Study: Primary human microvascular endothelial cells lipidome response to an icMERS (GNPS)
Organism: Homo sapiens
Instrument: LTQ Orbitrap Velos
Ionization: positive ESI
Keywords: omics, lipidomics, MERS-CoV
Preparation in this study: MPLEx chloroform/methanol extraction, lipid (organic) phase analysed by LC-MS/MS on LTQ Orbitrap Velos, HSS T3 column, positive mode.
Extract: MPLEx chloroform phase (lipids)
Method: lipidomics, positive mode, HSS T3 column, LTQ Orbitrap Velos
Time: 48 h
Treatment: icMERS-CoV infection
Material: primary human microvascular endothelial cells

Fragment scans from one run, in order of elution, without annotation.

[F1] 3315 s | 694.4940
pk 184.0725 100, pk 185.0761 26, pk 570.5196 15, pk 186.0768 10, pk 146.9813 2, pk 124.9988 2, pk 582.3410 1

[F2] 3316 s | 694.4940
pk 677.5912 100, pk 570.5497 87, pk 184.0592 72, pk 676.5231 41, pk 638.4740 28, pk 649.4651 22, pk 185.1705 22, pk 369.4139 12, pk 186.0523 9, pk 311.2823 7, pk 607.4971 6, pk 631.7281 4, pk 659.7723 4, pk 637.5895 4, pk 582.2578 4, pk 269.2637 4, pk 636.6370 3, pk 571.5194 3, pk 578.2523 3, pk 634.6998 3, pk 608.3117 3, pk 340.1679 2, pk 613.5869 2, pk 619.7977 2, pk 427.4998 2, pk 662.7733 2, pk 551.4773 2, pk 568.3934 2

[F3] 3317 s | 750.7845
pk 365.2516 100, pk 364.2269 80, pk 366.2280 51, pk 732.6359 44, pk 386.2554 39, pk 383.3921 34, pk 387.2493 33, pk 382.4111 31, pk 609.5152 27, pk 385.2623 17, pk 390.3177 17, pk 393.3931 9, pk 607.3330 8, pk 369.4292 6, pk 368.4139 6, pk 411.3427 5, pk 565.5785 4, pk 362.2728 4, pk 266.2408 4, pk 267.2520 3, pk 733.6497 3, pk 361.2471 3, pk 389.2675 3, pk 663.5305 2, pk 375.4359 2, pk 608.5646 2, pk 388.2353 2, pk 184.0704 2

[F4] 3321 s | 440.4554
pk 422.4917 100, pk 384.2173 24, pk 366.3983 8, pk 383.1689 5, pk 423.3488 4, pk 385.2823 2, pk 405.3552 2, pk 328.3385 2, pk 367.2459 1

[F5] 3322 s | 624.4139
pk 512.2615 100, pk 456.1996 46, pk 511.2592 32, pk 568.3257 24, pk 455.1947 19, pk 400.1343 6, pk 567.3191 5, pk 399.1284 5, pk 255.2292 4, pk 363.1754 3, pk 550.5123 3, pk 123.1156 3, pk 284.0652 3, pk 97.0645 3, pk 345.1815 3, pk 107.9941 3, pk 129.8310 3, pk 594.6179 3, pk 107.0854 2, pk 119.1210 2, pk 92.0484 2

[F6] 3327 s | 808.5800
pk 184.0374 100, pk 748.4868 15, pk 749.5037 14, pk 790.7013 6, pk 750.6710 3, pk 625.5754 2, pk 624.6164 2, pk 747.5433 2, pk 184.9341 2, pk 721.6537 2, pk 773.6910 1, pk 791.6544 1, pk 789.8547 1

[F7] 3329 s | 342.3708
pk 342.3712 100, pk 324.3609 17, pk 249.0304 1

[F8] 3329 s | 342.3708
pk 324.4031 100, pk 325.3986 7

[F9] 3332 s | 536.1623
pk 281.0498 100, pk 299.0604 67, pk 415.0349 50, pk 149.0441 46, pk 341.0160 16, pk 344.9750 16, pk 221.0833 16, pk 147.0649 15, pk 326.9644 12, pk 223.0627 10, pk 359.0268 10, pk 167.0546 5, pk 239.0940 4, pk 225.0422 3, pk 503.1048 3, pk 355.0681 3, pk 297.0807 2, pk 207.0307 1

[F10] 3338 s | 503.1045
pk 149.0441 100, pk 281.0498 95, pk 299.0602 65, pk 415.0349 56, pk 147.0649 38, pk 344.9752 37, pk 326.9644 32, pk 221.0835 30, pk 341.0164 26, pk 359.0270 15, pk 167.0547 12, pk 239.0933 10, pk 233.1147 4, pk 109.1001 3, pk 399.0009 2, pk 272.7809 2, pk 205.1203 2, pk 451.5121 2, pk 360.9521 2, pk 484.2845 1, pk 142.0092 1

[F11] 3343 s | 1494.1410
pk 760.6493 100, pk 734.6540 85, pk 774.6580 14, pk 748.6481 13, pk 943.7393 5, pk 1435.2106 5, pk 917.7075 5, pk 845.7886 1

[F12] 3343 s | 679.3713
pk 662.2345 100, pk 323.3235 89, pk 321.9750 35, pk 623.4448 25, pk 305.3021 19, pk 660.8754 5, pk 659.9861 2, pk 567.3849 2, pk 662.9546 2, pk 622.7151 2, pk 209.2174 1, pk 221.2633 1, pk 153.1281 1

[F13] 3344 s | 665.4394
pk 609.5429 100, pk 647.6569 34, pk 648.6328 24, pk 553.5207 13, pk 608.5905 12, pk 630.7100 9, pk 646.6222 6, pk 629.9036 5, pk 607.7999 5, pk 336.1609 5, pk 605.6356 5, pk 552.3446 4, pk 581.6331 4, pk 535.5214 3, pk 591.7260 3, pk 309.3302 3, pk 295.3603 3, pk 555.5637 2, pk 590.8963 2, pk 649.6949 2, pk 493.4503 2, pk 633.8182 2, pk 420.7949 2, pk 547.6580 2, pk 531.5759 2, pk 310.2961 2, pk 617.7399 2, pk 563.4979 2

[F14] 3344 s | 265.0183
pk 265.0188 100, pk 265.2496 2, pk 264.2668 2, pk 265.0912 1, pk 264.9354 1, pk 265.2180 1, pk 265.2741 1

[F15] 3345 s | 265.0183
pk 247.2516 100, pk 206.1717 30, pk 205.2430 22, pk 207.2575 16, pk 149.1030 15, pk 151.1969 11, pk 113.1373 8, pk 223.1723 5, pk 203.1347 4, pk 201.2547 4, pk 248.3094 4, pk 254.9882 4, pk 249.0612 3, pk 189.1720 3, pk 56.8961 2

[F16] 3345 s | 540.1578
pk 283.0473 100, pk 419.0312 75, pk 301.0575 70, pk 149.0442 52, pk 151.0409 45, pk 285.0446 41, pk 284.0479 35, pk 282.0506 31, pk 303.0558 28, pk 281.0502 27, pk 302.0580 27, pk 417.0324 23, pk 418.0336 20, pk 300.0607 18, pk 299.0603 18, pk 147.0648 18, pk 345.0117 13, pk 346.9711 13, pk 150.0434 13, pk 522.5586 13, pk 343.0131 13, pk 328.9633 13, pk 223.0794 12, pk 149.0611 10, pk 361.0255 10, pk 348.9691 9, pk 344.0127 8, pk 363.0237 8

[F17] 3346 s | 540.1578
pk 523.1489 100, pk 507.1488 32, pk 283.0787 7, pk 521.9888 5, pk 285.0663 3, pk 284.1418 3, pk 506.1574 3, pk 301.0817 2, pk 281.1968 2, pk 282.1372 2, pk 299.0899 1, pk 303.1511 1

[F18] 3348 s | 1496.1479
pk 761.6966 100, pk 735.7019 92, pk 760.7145 61, pk 734.6920 56, pk 762.6819 56, pk 736.6816 45, pk 775.7213 14, pk 749.7043 14, pk 1437.2181 10, pk 748.7028 9, pk 774.7030 9, pk 750.6979 7, pk 776.7202 7, pk 918.7896 6, pk 945.7549 5, pk 944.7874 5, pk 919.7520 4, pk 917.7417 3, pk 943.7736 2, pk 1436.3588 2, pk 846.8246 2, pk 885.7186 1, pk 820.8572 1

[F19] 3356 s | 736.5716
pk 184.0726 100, pk 185.0760 25, pk 186.0768 10, pk 124.9992 3

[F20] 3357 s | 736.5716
pk 184.0758 100, pk 185.0631 29, pk 186.0596 11

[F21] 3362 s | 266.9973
pk 247.9374 100, pk 203.1028 98, pk 126.1259 89, pk 106.8849 81

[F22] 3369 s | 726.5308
pk 365.2869 100, pk 364.3400 79, pk 366.2847 55, pk 708.6586 37, pk 585.5935 33, pk 362.3386 32, pk 363.3922 23, pk 361.3156 18, pk 707.7395 6, pk 267.3168 2, pk 266.3267 2, pk 601.6743 2

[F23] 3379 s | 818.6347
pk 760.6797 100, pk 184.0269 91, pk 677.6612 50, pk 759.6467 42, pk 633.7712 30, pk 758.6883 9, pk 552.3705 8, pk 800.7358 6, pk 506.4349 4, pk 635.6686 3, pk 761.4302 2, pk 631.6655 2, pk 762.8068 2, pk 633.1396 2, pk 514.6042 1, pk 801.7770 1, pk 772.9264 1, pk 532.4669 1, pk 686.7202 1, pk 731.9113 1, pk 630.9612 1, pk 706.5905 1, pk 309.2751 1, pk 663.7914 1

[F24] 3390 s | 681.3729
pk 664.3372 100, pk 625.4493 98, pk 323.3134 52, pk 324.1664 37, pk 624.4550 25, pk 663.2288 15, pk 322.2441 10, pk 569.4755 10, pk 568.4317 10, pk 635.7143 2, pk 673.7059 2, pk 607.7562 2, pk 621.6642 2, pk 522.6124 2, pk 285.1763 2, pk 647.8464 2, pk 512.3681 2, pk 379.1162 2, pk 373.3885 2, pk 636.8491 2, pk 231.2937 1, pk 673.0021 1, pk 317.7243 1, pk 606.7545 1, pk 462.6689 1, pk 622.6595 1

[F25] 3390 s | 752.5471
pk 611.5408 100, pk 391.2660 69, pk 368.3415 51, pk 390.2690 45, pk 365.2743 41, pk 392.2644 41, pk 734.5771 38, pk 364.2965 37, pk 388.2972 22, pk 366.2472 21, pk 389.3109 17, pk 369.3613 15, pk 362.2916 15, pk 651.5526 14, pk 467.3534 12, pk 387.2797 12, pk 302.1840 11, pk 363.2907 10, pk 361.2727 9, pk 652.5485 8, pk 568.4519 8, pk 184.1511 5, pk 468.3334 5, pk 733.9057 4, pk 311.3118 4, pk 569.4819 4, pk 450.4262 3, pk 690.6725 2

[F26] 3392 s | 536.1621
pk 281.0498 100, pk 299.0603 66, pk 415.0348 50, pk 149.0441 45, pk 147.0649 17, pk 341.0160 15, pk 344.9748 15, pk 326.9642 13, pk 221.0832 13, pk 223.0626 11, pk 359.0267 10, pk 167.0547 6, pk 239.0939 4, pk 503.1052 4, pk 225.0417 3, pk 355.0683 3, pk 207.0310 2, pk 297.0806 1, pk 283.0284 1

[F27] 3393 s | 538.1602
pk 283.0469 100, pk 281.0498 98, pk 417.0330 98, pk 149.0440 74, pk 301.0576 74, pk 299.0602 55, pk 282.0499 38, pk 147.0648 30, pk 300.0606 27, pk 343.0133 23, pk 346.9721 23, pk 328.9615 22, pk 151.0408 19, pk 221.0833 16, pk 416.0352 15, pk 223.0638 14, pk 415.0330 14, pk 361.0239 12, pk 150.0431 11, pk 225.0583 9, pk 167.0543 9, pk 341.0154 7, pk 342.0170 7, pk 326.9641 6, pk 505.1024 6, pk 345.9738 5, pk 359.0270 5, pk 344.9756 5

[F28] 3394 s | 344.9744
pk 287.2292 100, pk 219.2616 65, pk 203.1046 52, pk 328.9703 31, pk 191.1576 28, pk 175.0708 25, pk 145.1650 19, pk 201.1077 19, pk 95.1094 19, pk 284.2936 18, pk 328.3609 17, pk 251.2822 17, pk 213.2241 16, pk 273.2000 16, pk 289.1582 15, pk 100.0541 11, pk 177.1318 10, pk 135.1564 10, pk 205.1304 9

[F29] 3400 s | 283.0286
pk 267.0157 100, pk 266.0200 15, pk 268.0152 13, pk 268.9960 12, pk 171.0512 5, pk 175.9833 5, pk 215.9176 4, pk 236.7922 4, pk 188.8690 4, pk 180.1934 4, pk 155.8486 4, pk 204.0455 4

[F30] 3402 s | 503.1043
pk 149.0440 100, pk 264.2672 98, pk 281.0498 94, pk 299.0603 63, pk 415.0345 49, pk 344.9751 41, pk 376.3188 39, pk 147.0648 36, pk 221.0836 32, pk 326.9640 31, pk 236.1996 27, pk 341.0157 24, pk 359.0272 17, pk 265.2702 17, pk 167.0544 10, pk 110.0591 9, pk 377.3212 9, pk 239.0947 7, pk 250.9770 4, pk 398.9977 3, pk 192.0620 3, pk 98.9083 3, pk 248.2833 3, pk 121.8371 3, pk 93.9499 3, pk 185.1439 3, pk 148.1479 2, pk 335.3187 2

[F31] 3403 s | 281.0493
pk 281.0497 100, pk 265.0183 1

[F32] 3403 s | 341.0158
pk 341.0160 100, pk 324.9849 32, pk 95.0849 3, pk 187.9206 2, pk 147.1394 2, pk 136.1678 2, pk 141.1459 2

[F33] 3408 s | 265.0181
pk 264.2673 100, pk 265.2704 22, pk 265.0186 18

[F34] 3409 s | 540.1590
pk 523.0631 100, pk 507.1787 29, pk 521.5875 8, pk 283.1235 6, pk 284.9941 3, pk 505.9743 3, pk 284.1487 2, pk 504.6802 1, pk 301.0947 1, pk 299.0482 1, pk 281.2003 1, pk 483.5201 1, pk 282.1436 1

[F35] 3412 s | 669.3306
pk 652.2487 100, pk 295.2844 69, pk 340.0053 23, pk 650.9017 9, pk 137.1500 1, pk 649.4984 1

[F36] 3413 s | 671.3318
pk 654.2083 100, pk 295.2935 39, pk 297.2823 19, pk 296.3074 16, pk 341.9849 14, pk 340.0768 9, pk 652.5474 6, pk 341.0349 6, pk 277.2555 4, pk 279.3283 3, pk 278.2915 2, pk 540.5051 2, pk 655.2225 1, pk 583.6078 1

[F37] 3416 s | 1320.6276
pk 1117.7572 100, pk 955.9105 60, pk 810.6820 51, pk 629.7520 48, pk 353.1582 31, pk 631.7256 29, pk 1261.9683 27, pk 628.8320 26, pk 792.7201 26, pk 1252.4288 26, pk 811.8028 25, pk 1285.8114 25, pk 1302.9580 25, pk 1027.6340 21, pk 1115.9547 20, pk 954.7483 19, pk 793.8738 16, pk 953.8699 15, pk 966.7750 14, pk 874.5884 13, pk 791.5898 13, pk 1111.1830 13, pk 455.3224 12, pk 1163.0375 12, pk 935.6858 12, pk 782.7587 12, pk 771.4135 12, pk 1137.1113 11

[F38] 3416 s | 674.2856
pk 674.2872 100, pk 311.2572 19, pk 123.0818 4, pk 352.0060 3

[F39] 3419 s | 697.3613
pk 679.6773 100, pk 283.2760 65, pk 680.4268 55, pk 599.5203 54, pk 323.3729 51, pk 284.2834 37, pk 678.7158 36, pk 641.5383 29, pk 573.6242 24, pk 340.1647 17, pk 475.3722 14, pk 311.3708 13, pk 662.7349 11, pk 661.3878 9, pk 566.6815 9, pk 452.4243 7, pk 621.6895 7, pk 634.6509 7, pk 339.3673 7, pk 623.6243 6, pk 580.5551 6, pk 639.6713 6, pk 424.4056 6, pk 585.5930 5, pk 523.5165 5, pk 555.5981 5, pk 651.6874 5, pk 610.4575 4

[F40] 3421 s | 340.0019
pk 340.0033 100, pk 276.0415 21, pk 130.9908 14, pk 196.9824 5, pk 218.9841 3, pk 104.0158 2, pk 121.0185 2, pk 263.0101 1, pk 124.0219 1, pk 216.9884 1, pk 91.0078 1, pk 105.0237 1, pk 168.9873 1, pk 230.0197 1, pk 118.9908 1, pk 309.9910 1

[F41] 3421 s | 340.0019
pk 276.0753 100, pk 322.3782 30, pk 219.0651 24, pk 263.1398 23, pk 104.1259 17, pk 197.0587 5, pk 124.1570 5, pk 296.2977 4, pk 131.0105 4, pk 304.3265 4, pk 265.1080 3, pk 135.1127 3, pk 325.1572 3, pk 321.3514 3, pk 95.1300 3, pk 305.3804 3, pk 280.2872 2, pk 264.1489 2, pk 225.1983 2, pk 208.2368 2, pk 284.3199 2

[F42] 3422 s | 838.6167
pk 184.0619 100, pk 653.6266 27, pk 185.0442 25, pk 186.0605 8, pk 820.8356 2, pk 553.4668 1, pk 791.6598 1

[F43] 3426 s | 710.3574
pk 692.6628 100, pk 264.3334 41, pk 654.5012 40, pk 693.6626 39, pk 530.6393 37, pk 691.7593 34, pk 653.5328 32, pk 652.6363 30, pk 283.2024 23, pk 675.6794 20, pk 667.6169 20, pk 678.5062 19, pk 548.5907 18, pk 650.6862 15, pk 311.3608 12, pk 297.3297 11, pk 633.9415 11, pk 523.3271 11, pk 665.6937 11, pk 199.1544 10, pk 666.8733 10, pk 252.9145 10, pk 664.7495 9, pk 506.5323 9, pk 587.4959 9, pk 575.5986 8, pk 370.3290 8, pk 634.9176 8

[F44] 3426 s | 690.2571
pk 184.0725 100, pk 578.3462 28, pk 634.4077 17, pk 633.4023 14, pk 577.3403 13, pk 231.1726 8, pk 109.1006 6, pk 638.6982 6, pk 681.1468 6, pk 503.2779 5, pk 100.8515 5, pk 572.9904 5, pk 97.0998 4, pk 135.1145 4, pk 180.9844 4, pk 252.2026 4, pk 276.8043 4, pk 101.1003 3, pk 149.0240 3

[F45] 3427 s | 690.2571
pk 633.4051 100, pk 634.4986 99, pk 672.6918 79, pk 671.6973 54, pk 549.5994 32, pk 184.1103 22, pk 364.2514 13, pk 567.5468 12, pk 568.4855 11, pk 630.6892 11, pk 673.5789 10, pk 255.2731 10, pk 304.0596 9, pk 629.7484 9, pk 511.4289 8, pk 578.5457 8, pk 443.4360 8, pk 405.4189 8, pk 643.8784 7, pk 377.0956 7, pk 500.3274 7, pk 351.3117 7, pk 444.3235 7, pk 654.6915 6, pk 577.5449 6, pk 433.4827 6, pk 631.6629 6, pk 615.6559 6

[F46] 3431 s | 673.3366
pk 656.0586 100, pk 297.2999 19, pk 654.8049 14, pk 295.3466 10, pk 342.0998 9, pk 343.0319 7, pk 656.8939 6, pk 615.7838 4, pk 512.5476 4, pk 638.7471 3, pk 299.2822 3, pk 637.7766 3, pk 617.4539 3, pk 511.4992 3, pk 278.3325 3, pk 343.9788 3, pk 503.4926 2, pk 341.2202 2, pk 616.4212 2, pk 484.5410 2, pk 641.7007 2, pk 556.7148 2, pk 333.3117 2, pk 627.6935 1, pk 657.6929 1, pk 514.6267 1, pk 526.4365 1, pk 599.6238 1

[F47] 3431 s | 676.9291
pk 308.2937 100, pk 621.4157 87, pk 565.2935 36, pk 285.2832 33, pk 532.9604 32, pk 222.2798 31, pk 211.8064 30, pk 376.0630 28, pk 621.3456 27, pk 285.1757 26

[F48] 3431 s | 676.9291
pk 621.4604 100, pk 658.7289 42, pk 659.7175 27, pk 616.5443 9, pk 565.4872 7, pk 620.5164 6, pk 619.6804 5, pk 535.4974 5, pk 617.7697 4, pk 588.2907 4, pk 645.6071 4, pk 463.4633 4, pk 648.7359 4, pk 641.7230 3, pk 370.4430 3, pk 309.3551 3, pk 640.6904 3, pk 184.2202 3, pk 337.3898 3, pk 524.0024 3, pk 600.7652 3, pk 548.5572 3, pk 503.4119 3, pk 631.7251 3, pk 560.5717 2, pk 634.7227 2, pk 364.2369 2, pk 550.6233 2

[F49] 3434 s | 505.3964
pk 487.4649 100, pk 489.4745 20, pk 418.4709 15, pk 449.4254 13, pk 490.5442 13, pk 447.4066 12, pk 123.1072 9, pk 486.4107 9, pk 469.5141 9, pk 488.4293 8, pk 151.1457 8, pk 295.2802 7, pk 377.3751 6, pk 421.4882 6, pk 281.2701 6, pk 379.3511 6, pk 309.3793 6, pk 193.1914 6, pk 475.5266 5, pk 235.2009 5, pk 376.4343 5, pk 445.4098 5, pk 393.4155 5, pk 267.2226 5, pk 350.3972 4, pk 140.0414 4, pk 347.3441 4, pk 407.4083 4

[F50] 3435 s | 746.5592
pk 605.5893 100, pk 184.0431 15, pk 604.6899 14, pk 603.6061 8, pk 728.6620 2, pk 185.0119 1, pk 577.5756 1

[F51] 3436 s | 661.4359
pk 605.3727 100, pk 661.4356 97, pk 549.3104 43, pk 493.2484 6
